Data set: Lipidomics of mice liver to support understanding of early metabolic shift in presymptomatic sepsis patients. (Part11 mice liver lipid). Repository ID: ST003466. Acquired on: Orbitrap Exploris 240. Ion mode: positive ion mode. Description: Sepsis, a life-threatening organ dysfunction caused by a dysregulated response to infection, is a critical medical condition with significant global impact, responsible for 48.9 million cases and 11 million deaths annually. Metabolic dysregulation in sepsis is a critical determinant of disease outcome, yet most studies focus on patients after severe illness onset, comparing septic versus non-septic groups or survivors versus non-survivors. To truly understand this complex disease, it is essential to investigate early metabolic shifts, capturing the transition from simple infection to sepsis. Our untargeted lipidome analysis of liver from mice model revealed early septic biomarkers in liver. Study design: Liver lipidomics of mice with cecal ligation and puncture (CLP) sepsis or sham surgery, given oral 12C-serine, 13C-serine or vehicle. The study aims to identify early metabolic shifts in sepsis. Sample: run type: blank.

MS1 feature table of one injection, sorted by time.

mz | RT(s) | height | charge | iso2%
491.309 | 1052 | 5.2e4 | - | -
441.887 | 1052 | 5.0e4 | - | -
825.604 | 1053 | 5.2e4 | - | -
568.348 | 1053 | 5.0e4 | - | -
1041.633 | 1053 | 4.7e4 | - | -
753.561 | 1053 | 9.8e4 | - | -
718.531 | 1053 | 6.8e4 | - | -
780.572 | 1053 | 6.2e4 | - | -
541.450 | 1053 | 5.6e4 | - | -
609.881 | 1053 | 5.4e4 | - | -
972.389 | 1053 | 4.8e4 | - | -
515.892 | 1053 | 4.7e4 | - | -
922.879 | 1054 | 1.3e5 | - | -
914.678 | 1054 | 7.0e4 | - | -
1014.750 | 1054 | 5.1e4 | - | -
565.567 | 1054 | 5.0e4 | - | -
339.345 | 1054 | 4.8e4 | - | -
757.555 | 1055 | 7.6e4 | - | -
820.603 | 1055 | 6.6e4 | - | -
725.533 | 1055 | 5.7e4 | - | -
692.837 | 1055 | 5.5e4 | - | -
812.596 | 1055 | 5.4e4 | - | -
585.109 | 1055 | 5.2e4 | - | -
469.296 | 1055 | 4.8e4 | - | -
898.667 | 1055 | 7.4e4 | - | -
770.565 | 1055 | 6.5e4 | - | -
830.609 | 1055 | 6.4e4 | - | -
719.535 | 1055 | 6.2e4 | - | -
795.584 | 1055 | 5.1e4 | - | -
212.143 | 1055 | 4.9e4 | - | -
740.882 | 1057 | 8.9e4 | - | -
1043.772 | 1057 | 6.6e4 | - | -
607.960 | 1057 | 5.5e4 | - | -
573.441 | 1057 | 5.3e4 | - | -
777.234 | 1057 | 8.9e4 | - | -
643.151 | 1057 | 8.5e4 | - | -
806.592 | 1057 | 6.7e4 | - | -
714.527 | 1057 | 6.5e4 | - | -
406.389 | 1057 | 5.2e4 | - | -
788.579 | 1058 | 7.4e4 | - | -
682.514 | 1058 | 5.3e4 | - | -
672.527 | 1058 | 5.0e4 | - | -
327.008 | 1058 | 4.9e4 | - | -
821.502 | 1058 | 4.8e4 | - | -
211.144 | 1059 | 6.2e4 | - | -
710.520 | 1059 | 5.8e4 | - | -
705.521 | 1059 | 5.6e4 | - | -
557.348 | 1059 | 5.2e4 | - | -
614.449 | 1059 | 4.8e4 | - | -
894.999 | 1059 | 8.2e4 | - | -
838.613 | 1059 | 5.6e4 | - | -
936.894 | 1060 | 1.7e5 | 1 | -
992.958 | 1060 | 1.1e5 | 1 | -
749.549 | 1060 | 8.1e4 | - | -
554.427 | 1060 | 7.0e4 | - | -
759.672 | 1060 | 6.4e4 | - | -
535.335 | 1060 | 6.3e4 | - | -
798.926 | 1060 | 5.0e4 | - | -
389.337 | 1060 | 4.9e4 | - | -
298.347 | 1060 | 4.7e4 | - | -
267.003 | 1061 | 1.0e5 | - | -
941.851 | 1061 | 7.6e4 | 1 | -
862.622 | 1061 | 5.4e4 | - | -
436.400 | 1061 | 5.5e4 | - | -
1034.823 | 1061 | 4.9e4 | - | -
934.028 | 1062 | 7.2e4 | - | -
755.553 | 1062 | 6.7e4 | - | -
674.504 | 1062 | 6.3e4 | - | -
665.460 | 1062 | 5.6e4 | - | -
1021.702 | 1062 | 5.0e4 | - | -
422.882 | 1062 | 4.9e4 | - | -
477.302 | 1063 | 6.1e4 | - | -
762.562 | 1063 | 1.1e5 | - | -
728.536 | 1063 | 7.3e4 | - | -
551.346 | 1063 | 7.2e4 | - | -
469.296 | 1063 | 6.8e4 | - | -
965.713 | 1063 | 6.5e4 | - | -
726.533 | 1063 | 6.4e4 | - | -
1043.772 | 1063 | 6.0e4 | - | -
894.663 | 1063 | 6.0e4 | - | -
478.843 | 1063 | 5.5e4 | - | -
413.885 | 1063 | 5.1e4 | - | -
682.515 | 1064 | 8.0e4 | - | -
780.573 | 1064 | 7.5e4 | - | -
573.360 | 1064 | 6.2e4 | - | -
1006.974 | 1065 | 8.4e4 | 1 | -
779.572 | 1065 | 7.2e4 | - | -
861.630 | 1065 | 7.0e4 | - | -
534.283 | 1065 | 5.0e4 | - | -
505.863 | 1065 | 4.7e4 | - | -
705.519 | 1065 | 4.6e4 | - | -
950.911 | 1065 | 9.6e4 | 1 | -
691.507 | 1065 | 8.9e4 | - | -
835.617 | 1065 | 8.0e4 | - | -
587.868 | 1066 | 6.9e4 | - | -
795.585 | 1066 | 6.4e4 | - | -
675.509 | 1066 | 5.1e4 | - | -
464.431 | 1066 | 5.1e4 | - | -
717.522 | 1067 | 9.4e4 | - | -
832.605 | 1067 | 8.9e4 | - | -
746.560 | 1067 | 8.7e4 | - | -
933.693 | 1067 | 8.6e4 | - | -
656.494 | 1067 | 6.2e4 | - | -
732.446 | 1067 | 5.6e4 | - | -
770.564 | 1067 | 4.9e4 | - | -
604.456 | 1067 | 7.9e4 | - | -
794.082 | 1067 | 7.1e4 | - | -
702.015 | 1067 | 7.0e4 | - | -
804.588 | 1067 | 4.9e4 | - | -
408.919 | 1068 | 5.8e4 | - | -
864.638 | 1068 | 5.4e4 | - | -
634.876 | 1068 | 4.8e4 | - | -
840.624 | 1069 | 8.6e4 | - | -
735.537 | 1069 | 5.2e4 | - | -
911.666 | 1069 | 5.0e4 | - | -
703.214 | 1069 | 4.9e4 | - | -
733.547 | 1069 | 9.3e4 | - | -
631.393 | 1069 | 6.5e4 | - | -
312.362 | 1069 | 5.9e4 | - | -
731.037 | 1069 | 5.5e4 | - | -
743.680 | 1069 | 5.4e4 | - | -
786.577 | 1071 | 8.2e4 | - | -
748.055 | 1071 | 6.3e4 | - | -
934.028 | 1071 | 5.9e4 | - | -
477.302 | 1071 | 5.7e4 | - | -
692.509 | 1071 | 5.6e4 | - | -
491.309 | 1071 | 5.2e4 | - | -
760.226 | 1071 | 8.7e4 | - | -
584.358 | 1071 | 5.2e4 | - | -
608.385 | 1072 | 7.1e4 | - | -
719.536 | 1072 | 6.9e4 | - | -
614.449 | 1072 | 5.4e4 | - | -
798.926 | 1072 | 5.2e4 | - | -
280.890 | 1072 | 5.1e4 | - | -
964.925 | 1072 | 8.1e4 | - | -
1020.989 | 1072 | 7.6e4 | - | -
726.533 | 1072 | 6.1e4 | - | -
952.702 | 1072 | 5.8e4 | - | -
710.520 | 1072 | 5.5e4 | - | -
673.414 | 1072 | 4.7e4 | - | -
875.986 | 1073 | 7.4e4 | - | -
875.318 | 1073 | 6.9e4 | - | -
766.563 | 1073 | 6.3e4 | - | -
728.535 | 1073 | 6.1e4 | - | -
339.345 | 1073 | 4.9e4 | - | -
830.607 | 1074 | 7.5e4 | - | -
796.085 | 1074 | 5.5e4 | - | -
893.658 | 1074 | 4.8e4 | - | -
505.863 | 1074 | 4.7e4 | - | -
776.573 | 1074 | 8.7e4 | - | -
687.507 | 1074 | 8.2e4 | - | -
728.659 | 1074 | 8.0e4 | - | -
753.219 | 1074 | 7.1e4 | - | -
541.450 | 1074 | 6.5e4 | - | -
775.689 | 1074 | 6.0e4 | - | -
809.592 | 1074 | 5.4e4 | - | -
791.745 | 1074 | 4.8e4 | - | -
743.545 | 1075 | 7.3e4 | - | -
551.345 | 1075 | 5.8e4 | - | -
535.335 | 1075 | 5.1e4 | - | -
441.887 | 1075 | 5.0e4 | - | -
372.184 | 1075 | 4.8e4 | - | -
718.529 | 1075 | 4.7e4 | - | -
701.526 | 1076 | 1.3e5 | - | -
706.521 | 1076 | 7.5e4 | - | -
1101.315 | 1076 | 6.2e4 | 2 | -
607.959 | 1076 | 5.7e4 | - | -
579.362 | 1076 | 5.3e4 | - | -
1130.334 | 1076 | 5.3e4 | - | -
586.416 | 1076 | 4.7e4 | - | -
821.603 | 1076 | 7.8e4 | - | -
801.587 | 1077 | 8.2e4 | - | -
573.853 | 1077 | 6.3e4 | - | -
740.885 | 1077 | 5.0e4 | - | -
1062.782 | 1078 | 9.7e4 | - | -
301.142 | 1078 | 8.5e4 | - | -
682.513 | 1078 | 6.5e4 | - | -
673.494 | 1078 | 6.2e4 | - | -
972.389 | 1078 | 5.9e4 | - | -
485.388 | 1078 | 5.7e4 | - | -
699.516 | 1078 | 5.7e4 | - | -
978.943 | 1078 | 5.3e4 | - | -
788.682 | 1078 | 4.9e4 | - | -
753.560 | 1078 | 1.0e5 | - | -
855.971 | 1078 | 8.4e4 | - | -
985.730 | 1078 | 8.4e4 | - | -
777.073 | 1078 | 7.8e4 | - | -
731.036 | 1078 | 7.2e4 | - | -
695.521 | 1078 | 6.9e4 | - | -
1034.824 | 1078 | 6.5e4 | - | -
953.581 | 1078 | 5.4e4 | - | -
723.582 | 1078 | 5.1e4 | - | -
521.830 | 1078 | 5.1e4 | - | -
1008.727 | 1078 | 5.0e4 | - | -
478.844 | 1078 | 4.8e4 | - | -
466.374 | 1078 | 4.8e4 | - | -
748.216 | 1079 | 6.7e4 | - | -
895.664 | 1079 | 5.6e4 | - | -
299.062 | 1079 | 5.6e4 | - | -
703.215 | 1079 | 5.6e4 | - | -
496.384 | 1079 | 4.9e4 | - | -
775.564 | 1080 | 8.2e4 | - | -
795.583 | 1080 | 6.7e4 | - | -
734.052 | 1080 | 6.1e4 | - | -
515.891 | 1080 | 5.4e4 | - | -
816.095 | 1080 | 5.2e4 | - | -
838.615 | 1080 | 5.0e4 | - | -
379.916 | 1080 | 5.2e4 | - | -
464.431 | 1080 | 5.0e4 | - | -
728.535 | 1081 | 5.1e4 | - | -
229.180 | 1081 | 4.7e4 | - | -
847.618 | 1082 | 8.6e4 | - | -
953.376 | 1082 | 6.2e4 | - | -
808.592 | 1082 | 6.0e4 | - | -
705.520 | 1082 | 5.6e4 | - | -
738.043 | 1082 | 5.3e4 | - | -
661.495 | 1082 | 7.1e4 | - | -
719.538 | 1082 | 6.9e4 | - | -
543.842 | 1082 | 6.6e4 | - | -
794.581 | 1082 | 6.0e4 | - | -
693.510 | 1082 | 5.9e4 | - | -
692.837 | 1082 | 5.2e4 | - | -
1042.771 | 1083 | 7.3e4 | - | -
643.819 | 1083 | 6.0e4 | - | -
557.445 | 1083 | 5.9e4 | - | -
298.347 | 1083 | 5.5e4 | - | -
500.379 | 1083 | 4.8e4 | - | -
1048.803 | 1084 | 7.5e4 | - | -
740.884 | 1084 | 7.0e4 | - | -
491.309 | 1084 | 6.6e4 | - | -
300.202 | 1084 | 4.8e4 | - | -
603.454 | 1084 | 4.7e4 | - | -
767.064 | 1084 | 7.4e4 | - | -
796.086 | 1084 | 4.7e4 | - | -
783.575 | 1085 | 7.5e4 | - | -
717.522 | 1086 | 5.9e4 | - | -
837.623 | 1086 | 5.4e4 | - | -
634.876 | 1086 | 4.9e4 | - | -
788.576 | 1086 | 9.5e4 | - | -
832.606 | 1086 | 8.5e4 | - | -
757.555 | 1086 | 5.7e4 | - | -
813.595 | 1086 | 5.7e4 | - | -
371.163 | 1087 | 1.0e5 | - | -
714.525 | 1087 | 9.6e4 | - | -
927.688 | 1087 | 6.8e4 | - | -
406.389 | 1087 | 5.7e4 | - | -
765.227 | 1087 | 5.4e4 | - | -
683.601 | 1087 | 5.3e4 | - | -
1071.791 | 1087 | 5.2e4 | - | -
413.885 | 1087 | 4.6e4 | - | -
876.639 | 1088 | 7.9e4 | - | -
749.548 | 1088 | 7.7e4 | - | -
741.545 | 1088 | 6.8e4 | - | -
748.049 | 1088 | 6.7e4 | - | -
1043.772 | 1088 | 6.0e4 | - | -
682.514 | 1088 | 5.5e4 | - | -
743.679 | 1088 | 5.0e4 | - | -
861.630 | 1088 | 8.3e4 | - | -
817.276 | 1088 | 8.2e4 | - | -
806.596 | 1088 | 6.9e4 | - | -
628.464 | 1088 | 6.5e4 | - | -
770.565 | 1088 | 5.5e4 | - | -
551.346 | 1088 | 4.6e4 | - | -
585.443 | 1089 | 8.9e4 | - | -
956.708 | 1089 | 7.1e4 | - | -
746.045 | 1089 | 6.8e4 | - | -
691.506 | 1089 | 5.5e4 | - | -
673.414 | 1089 | 5.2e4 | - | -
549.918 | 1089 | 4.7e4 | - | -
830.608 | 1090 | 7.2e4 | - | -
914.347 | 1090 | 7.0e4 | - | -
765.060 | 1090 | 6.7e4 | - | -
798.926 | 1090 | 5.9e4 | - | -
559.425 | 1090 | 5.1e4 | - | -
765.574 | 1090 | 8.7e4 | - | -
820.601 | 1090 | 6.9e4 | - | -
305.303 | 1090 | 6.8e4 | - | -
953.581 | 1090 | 5.1e4 | - | -
695.521 | 1091 | 6.3e4 | - | -
535.335 | 1091 | 5.6e4 | - | -
743.546 | 1092 | 8.9e4 | - | -
784.574 | 1092 | 7.6e4 | - | -
796.085 | 1092 | 6.7e4 | - | -
659.514 | 1092 | 6.0e4 | - | -
565.855 | 1092 | 6.0e4 | - | -
475.415 | 1092 | 4.9e4 | - | -
674.504 | 1093 | 6.9e4 | - | -
728.659 | 1093 | 6.2e4 | - | -
607.960 | 1093 | 6.1e4 | - | -
981.597 | 1093 | 4.7e4 | - | -
673.494 | 1094 | 7.5e4 | - | -
895.334 | 1094 | 6.6e4 | - | -
692.837 | 1094 | 6.3e4 | - | -
631.393 | 1094 | 5.9e4 | - | -
832.608 | 1094 | 5.8e4 | - | -
584.358 | 1094 | 5.2e4 | - | -
1080.793 | 1094 | 4.7e4 | - | -
979.764 | 1094 | 4.7e4 | - | -
385.179 | 1094 | 4.6e4 | - | -
796.583 | 1094 | 8.8e4 | - | -
848.627 | 1094 | 6.8e4 | - | -
445.346 | 1094 | 6.3e4 | - | -
339.345 | 1094 | 5.6e4 | - | -
776.233 | 1094 | 5.6e4 | - | -
480.426 | 1094 | 4.8e4 | - | -
413.885 | 1094 | 4.7e4 | - | -
363.310 | 1095 | 6.2e4 | - | -
587.868 | 1095 | 5.6e4 | - | -
280.890 | 1095 | 5.6e4 | - | -
557.348 | 1095 | 5.6e4 | - | -
777.071 | 1095 | 5.1e4 | 3 | -
335.869 | 1095 | 5.0e4 | - | -
560.871 | 1095 | 4.9e4 | - | -
775.566 | 1095 | 9.7e4 | - | -
1076.763 | 1095 | 6.8e4 | - | -
719.535 | 1095 | 5.6e4 | - | -
914.680 | 1095 | 5.3e4 | - | -
309.227 | 1095 | 5.0e4 | - | -
379.916 | 1095 | 4.8e4 | - | -
894.662 | 1096 | 7.5e4 | - | -
321.264 | 1096 | 7.4e4 | - | -
786.576 | 1096 | 7.0e4 | - | -
541.451 | 1096 | 5.6e4 | - | -
229.180 | 1096 | 4.7e4 | - | -
513.322 | 1097 | 6.2e4 | - | -
1130.335 | 1097 | 6.0e4 | - | -
821.602 | 1097 | 5.6e4 | - | -
297.204 | 1097 | 5.2e4 | - | -
466.374 | 1097 | 5.2e4 | - | -
604.455 | 1097 | 8.0e4 | - | -
478.844 | 1097 | 5.6e4 | - | -
529.414 | 1097 | 5.6e4 | - | -
643.821 | 1097 | 5.5e4 | - | -
746.044 | 1097 | 5.3e4 | - | -
595.372 | 1097 | 4.9e4 | - | -
710.395 | 1098 | 1.7e5 | - | -
803.589 | 1098 | 8.9e4 | - | -
703.215 | 1098 | 5.9e4 | - | -
768.564 | 1098 | 5.9e4 | - | -
850.624 | 1098 | 5.8e4 | - | -
573.359 | 1098 | 5.7e4 | - | -
756.556 | 1098 | 4.9e4 | - | -
765.227 | 1099 | 7.4e4 | - | -
820.605 | 1099 | 6.5e4 | - | -
834.615 | 1099 | 6.5e4 | - | -
608.385 | 1099 | 6.0e4 | - | -
972.389 | 1099 | 4.9e4 | - | -
543.340 | 1099 | 1.2e5 | - | -
760.058 | 1099 | 7.6e4 | - | -
734.529 | 1099 | 7.2e4 | - | -
576.535 | 1099 | 6.8e4 | - | -
496.384 | 1099 | 4.8e4 | - | -
389.338 | 1099 | 4.6e4 | - | -
726.533 | 1100 | 8.0e4 | - | -
521.830 | 1100 | 6.8e4 | - | -
497.424 | 1100 | 5.7e4 | - | -
1021.702 | 1100 | 5.0e4 | - | -
817.943 | 1101 | 1.0e5 | - | -
847.618 | 1101 | 8.2e4 | - | -
1071.793 | 1101 | 6.3e4 | - | -
327.008 | 1101 | 6.1e4 | - | -
849.628 | 1101 | 6.1e4 | - | -
807.592 | 1101 | 4.8e4 | - | -
724.537 | 1102 | 9.1e4 | - | -
705.520 | 1102 | 9.0e4 | - | -
543.842 | 1102 | 8.4e4 | - | -
876.639 | 1102 | 7.0e4 | - | -
770.565 | 1102 | 6.7e4 | - | -
798.928 | 1102 | 5.2e4 | - | -
634.876 | 1102 | 5.2e4 | - | -
673.493 | 1103 | 7.4e4 | - | -
1024.621 | 1103 | 6.9e4 | - | -
298.347 | 1103 | 5.3e4 | - | -
762.561 | 1103 | 7.7e4 | 1 | -
718.528 | 1103 | 7.2e4 | - | -
211.144 | 1103 | 6.4e4 | - | -
795.582 | 1103 | 6.3e4 | - | -
728.658 | 1103 | 6.2e4 | - | -
304.896 | 1103 | 6.2e4 | - | -
748.050 | 1103 | 5.3e4 | - | -
700.520 | 1103 | 4.9e4 | - | -
534.284 | 1103 | 4.8e4 | - | -
671.242 | 1103 | 4.7e4 | - | -
789.077 | 1104 | 7.1e4 | - | -
761.552 | 1104 | 5.7e4 | - | -
888.652 | 1104 | 5.0e4 | - | -
746.046 | 1105 | 7.3e4 | - | -
777.235 | 1105 | 6.8e4 | - | -
813.596 | 1105 | 5.4e4 | - | -
362.369 | 1105 | 5.2e4 | - | -
818.593 | 1105 | 1.1e5 | - | -
875.986 | 1105 | 8.4e4 | - | -
301.142 | 1105 | 7.0e4 | - | -
953.041 | 1105 | 5.2e4 | 3 | -
723.582 | 1105 | 5.0e4 | - | -
568.348 | 1106 | 5.0e4 | - | -
604.456 | 1107 | 8.5e4 | - | -
775.065 | 1107 | 7.0e4 | - | -
835.617 | 1107 | 1.1e5 | - | -
760.550 | 1107 | 8.7e4 | - | -
